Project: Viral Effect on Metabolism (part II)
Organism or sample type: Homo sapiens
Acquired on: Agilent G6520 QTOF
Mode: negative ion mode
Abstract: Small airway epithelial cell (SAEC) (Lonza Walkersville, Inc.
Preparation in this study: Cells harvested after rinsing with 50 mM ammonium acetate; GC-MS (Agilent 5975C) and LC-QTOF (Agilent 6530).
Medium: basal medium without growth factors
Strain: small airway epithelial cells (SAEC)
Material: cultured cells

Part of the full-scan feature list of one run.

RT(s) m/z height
1548 288.912 2.1e3
1550 352.857 3.0e3
1550 176.930 2.2e3
1553 412.824 1.9e3
1555 293.891 2.2e3
1556 194.939 5.2e3
1565 337.898 4.2e3
1566 249.023 1.9e3
1567 198.955 1.8e3
1572 474.841 5.4e3
1574 258.921 1.0e4
1575 233.046 4.3e3
1578 247.057 2.9e3
1579 208.934 3.6e3
1582 259.921 2.1e3
1586 286.911 4.6e3
1587 310.901 4.4e3
1587 210.921 3.6e3
1590 234.923 3.3e3
1591 292.891 9.8e3
1591 257.924 2.7e3
1591 288.910 2.1e3
1592 233.924 3.9e3
1592 214.914 2.5e3
1593 232.924 2.3e4
1594 173.957 8.3e3
1594 249.022 2.3e3
1595 155.947 6.8e3
1596 174.956 6.9e3
1597 157.123 2.0e3
1598 172.958 7.8e4
1598 154.947 5.6e4
1598 136.937 1.5e4
1599 253.070 1.8e3
1600 186.974 3.0e3
1600 137.936 2.1e3
1602 156.947 4.8e3
1603 247.048 3.3e3
1605 450.317 2.7e3
1605 423.276 2.4e3
